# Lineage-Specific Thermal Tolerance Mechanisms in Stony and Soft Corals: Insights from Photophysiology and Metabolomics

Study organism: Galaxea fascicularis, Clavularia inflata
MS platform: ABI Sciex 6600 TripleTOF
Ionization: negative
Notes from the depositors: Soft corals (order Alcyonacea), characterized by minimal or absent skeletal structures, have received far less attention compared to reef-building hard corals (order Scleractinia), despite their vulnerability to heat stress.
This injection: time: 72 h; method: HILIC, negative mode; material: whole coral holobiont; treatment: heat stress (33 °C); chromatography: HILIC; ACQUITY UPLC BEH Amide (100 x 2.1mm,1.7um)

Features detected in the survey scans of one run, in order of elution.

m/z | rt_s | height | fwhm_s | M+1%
1013.547 | 103 | 4.1e3 | 6 | -
216.036 | 103 | 4.0e3 | 34 | -
727.558 | 103 | 2.4e3 | 3 | -
641.316 | 103 | 1.0e4 | 7 | 31
189.008 | 103 | 7.4e3 | 12 | -
423.113 | 103 | 2.9e3 | 8 | -
597.325 | 104 | 3.0e4 | 10 | 36
383.206 | 104 | 1.8e4 | 6 | 17
923.543 | 104 | 5.4e3 | 18 | -
186.023 | 104 | 5.4e3 | 8 | -
537.305 | 105 | 2.4e4 | 9 | 35
600.301 | 105 | 1.9e4 | 12 | -
746.511 | 105 | 1.4e4 | 12 | -
278.088 | 105 | 1.2e4 | 30 | -
292.067 | 105 | 1.1e4 | 13 | -
171.102 | 105 | 8.7e3 | 7 | -
697.329 | 105 | 3.6e3 | 10 | -
301.216 | 105 | 3.3e3 | 7 | -
197.019 | 105 | 2.7e3 | 12 | -
671.516 | 105 | 2.4e3 | 5 | -
243.017 | 105 | 1.8e4 | 18 | -
180.066 | 105 | 4.8e3 | 11 | -
355.078 | 105 | 4.0e3 | 14 | -
910.597 | 105 | 3.7e3 | 5 | -
876.628 | 105 | 3.6e3 | 7 | -
248.016 | 105 | 3.0e3 | 21 | -
926.650 | 105 | 2.4e3 | 5 | -
98.025 | 106 | 1.3e4 | 30 | -
878.625 | 106 | 9.0e3 | 12 | -
909.673 | 106 | 8.2e3 | 6 | 77
313.128 | 106 | 5.8e3 | 6 | -
885.638 | 106 | 5.7e3 | 8 | -
617.312 | 106 | 5.3e3 | 8 | -
824.655 | 106 | 5.1e3 | 6 | 49
311.098 | 106 | 4.4e3 | 7 | -
376.158 | 106 | 3.8e3 | 3 | -
384.168 | 106 | 3.7e3 | 3 | -
522.265 | 106 | 3.1e3 | 11 | -
188.058 | 106 | 2.8e3 | 5 | -
306.178 | 106 | 2.6e3 | 8 | -
615.299 | 107 | 3.5e4 | 12 | -
608.306 | 107 | 2.6e4 | 6 | 29
697.377 | 107 | 2.0e4 | 5 | 48
882.655 | 107 | 1.7e4 | 10 | -
287.080 | 107 | 1.7e4 | 13 | -
331.139 | 107 | 1.6e4 | 6 | -
699.389 | 107 | 1.6e4 | 4 | -
269.087 | 107 | 1.5e4 | 6 | -
476.276 | 107 | 1.3e4 | 39 | -
610.319 | 107 | 1.2e4 | 6 | -
913.643 | 107 | 1.1e4 | 9 | -
899.626 | 107 | 1.1e4 | 12 | -
893.621 | 107 | 9.4e3 | 9 | -
880.635 | 107 | 8.2e3 | 9 | -
681.381 | 107 | 7.9e3 | 6 | 35
151.076 | 107 | 6.1e3 | 5 | -
904.572 | 107 | 6.1e3 | 8 | -
125.097 | 107 | 5.6e3 | 5 | -
954.676 | 107 | 5.6e3 | 6 | -
890.600 | 107 | 4.0e3 | 7 | -
379.174 | 107 | 3.9e3 | 20 | -
982.713 | 107 | 3.8e3 | 5 | -
891.587 | 107 | 3.3e3 | 6 | -
251.087 | 107 | 3.2e3 | 3 | -
553.272 | 107 | 3.2e3 | 12 | -
928.667 | 107 | 3.0e3 | 3 | -
737.415 | 107 | 2.5e3 | 8 | -
187.097 | 107 | 2.7e4 | 5 | -
679.368 | 107 | 1.3e4 | 5 | 38
349.150 | 107 | 9.1e3 | 5 | -
895.645 | 107 | 8.8e3 | 4 | -
907.661 | 107 | 5.2e3 | 3 | -
724.351 | 107 | 4.4e3 | 6 | -
1023.572 | 107 | 2.7e3 | 7 | -
552.343 | 107 | 2.6e3 | 3 | -
226.028 | 108 | 1.0e4 | 42 | -
902.576 | 108 | 6.8e3 | 7 | -
382.097 | 108 | 3.4e3 | 10 | -
912.637 | 109 | 2.4e4 | 8 | -
892.609 | 109 | 1.3e4 | 11 | -
616.303 | 109 | 1.0e4 | 12 | -
881.642 | 109 | 9.6e3 | 9 | -
883.657 | 109 | 7.8e3 | 11 | 80
879.626 | 109 | 7.1e3 | 8 | -
952.667 | 109 | 5.4e3 | 5 | -
924.639 | 109 | 4.5e3 | 3 | -
661.356 | 109 | 4.0e3 | 7 | -
684.274 | 109 | 3.9e3 | 11 | -
938.642 | 109 | 3.8e3 | 7 | -
585.290 | 109 | 3.1e3 | 10 | -
425.213 | 109 | 3.0e3 | 20 | -
227.023 | 109 | 2.4e3 | 4 | -
869.643 | 109 | 3.3e4 | 4 | -
900.639 | 109 | 2.5e4 | 9 | 43
391.211 | 109 | 2.2e4 | 15 | -
898.624 | 109 | 2.0e4 | 12 | -
909.556 | 109 | 1.0e4 | 38 | 43
911.575 | 109 | 1.0e4 | 12 | -
907.542 | 109 | 6.1e3 | 40 | -
250.144 | 109 | 5.9e3 | 88 | -
836.590 | 109 | 4.5e3 | 10 | -
939.606 | 109 | 3.3e3 | 8 | -
627.286 | 109 | 3.2e3 | 3 | -
223.097 | 109 | 2.4e3 | 7 | -
894.615 | 110 | 1.4e4 | 12 | -
355.248 | 110 | 1.0e4 | 3 | -
319.226 | 110 | 8.6e3 | 3 | -
970.578 | 110 | 6.9e3 | 17 | -
219.050 | 110 | 6.5e3 | 39 | -
884.645 | 110 | 6.2e3 | 8 | -
239.075 | 110 | 5.8e3 | 17 | -
940.614 | 110 | 5.6e3 | 12 | -
995.585 | 110 | 5.5e3 | 6 | -
585.212 | 110 | 4.2e3 | 10 | -
339.144 | 110 | 3.1e3 | 12 | -
315.196 | 111 | 2.2e4 | 3 | -
457.329 | 111 | 6.3e3 | 6 | -
271.206 | 111 | 4.0e3 | 7 | -
737.529 | 111 | 2.8e3 | 12 | -
896.634 | 111 | 2.7e4 | 12 | 56
182.048 | 111 | 2.7e4 | 11 | -
866.587 | 111 | 2.6e4 | 9 | 74
780.591 | 111 | 2.1e4 | 10 | 52
524.275 | 111 | 1.9e4 | 30 | -
768.596 | 111 | 1.3e4 | 5 | 49
221.117 | 111 | 1.3e4 | 6 | -
778.573 | 111 | 1.2e4 | 13 | -
968.601 | 111 | 7.4e3 | 11 | -
256.085 | 111 | 7.3e3 | 12 | -
227.128 | 111 | 6.6e3 | 3 | -
940.597 | 111 | 4.7e3 | 4 | -
177.128 | 111 | 4.6e3 | 5 | -
906.589 | 111 | 4.4e3 | 7 | -
862.603 | 111 | 3.5e3 | 3 | -
914.565 | 111 | 3.1e3 | 5 | -
455.315 | 111 | 3.1e3 | 5 | -
619.376 | 111 | 2.5e3 | 5 | -
343.083 | 111 | 2.4e3 | 6 | -
188.055 | 111 | 2.3e3 | 5 | -
803.554 | 112 | 1.3e4 | 9 | -
909.570 | 112 | 1.2e4 | 5 | -
910.592 | 112 | 1.1e4 | 6 | -
413.180 | 112 | 1.1e4 | 18 | -
912.596 | 112 | 9.6e3 | 7 | -
969.580 | 112 | 9.3e3 | 8 | -
515.283 | 112 | 7.2e3 | 7 | -
984.579 | 112 | 6.4e3 | 11 | 54
371.183 | 112 | 5.5e3 | 7 | -
879.616 | 112 | 5.4e3 | 9 | -
407.204 | 112 | 4.6e3 | 13 | -
225.113 | 112 | 3.1e3 | 5 | -
359.221 | 112 | 3.0e3 | 7 | -
463.289 | 112 | 3.0e3 | 5 | -
965.539 | 112 | 3.0e3 | 7 | -
523.308 | 112 | 2.9e3 | 5 | -
129.055 | 112 | 2.8e3 | 33 | -
401.180 | 112 | 2.7e3 | 3 | -
817.575 | 113 | 3.4e4 | 6 | -
814.596 | 113 | 3.1e4 | 6 | 46
870.592 | 113 | 3.0e4 | 11 | -
831.581 | 113 | 2.9e4 | 11 | -
804.559 | 113 | 2.0e4 | 7 | 37
791.555 | 113 | 1.8e4 | 9 | 65
323.185 | 113 | 1.7e4 | 7 | 18
816.565 | 113 | 1.7e4 | 5 | -
908.593 | 113 | 1.3e4 | 9 | -
331.190 | 113 | 7.2e3 | 4 | -
429.299 | 113 | 5.7e3 | 7 | -
345.169 | 113 | 4.6e3 | 14 | -
474.259 | 113 | 4.5e3 | 38 | -
345.118 | 113 | 4.0e3 | 9 | -
325.199 | 113 | 3.8e3 | 8 | -
878.579 | 113 | 3.7e3 | 5 | -
387.174 | 113 | 2.9e3 | 5 | -
219.102 | 113 | 2.9e3 | 3 | -
168.015 | 113 | 2.8e3 | 6 | -
318.215 | 113 | 2.8e3 | 4 | -
305.175 | 113 | 2.9e4 | 5 | 17
363.180 | 113 | 1.1e4 | 26 | -
197.081 | 113 | 4.3e3 | 5 | -
430.206 | 113 | 3.6e3 | 10 | -
966.590 | 113 | 3.0e3 | 7 | -
287.164 | 113 | 3.0e3 | 10 | -
840.579 | 114 | 2.8e4 | 6 | 48
334.209 | 114 | 2.3e4 | 4 | -
321.170 | 114 | 1.6e4 | 8 | 23
390.155 | 114 | 8.6e3 | 4 | -
373.200 | 114 | 8.3e3 | 5 | -
265.109 | 114 | 5.9e3 | 4 | -
277.108 | 114 | 5.0e3 | 4 | -
193.087 | 114 | 3.0e3 | 3 | -
365.195 | 114 | 2.7e4 | 9 | 26
138.022 | 114 | 2.6e4 | 10 | -
802.549 | 114 | 2.5e4 | 7 | -
397.185 | 114 | 9.9e3 | 9 | -
423.197 | 114 | 7.9e3 | 6 | -
766.540 | 114 | 7.4e3 | 6 | -
185.045 | 114 | 7.3e3 | 45 | -
303.159 | 114 | 6.6e3 | 7 | -
212.059 | 114 | 5.7e3 | 9 | -
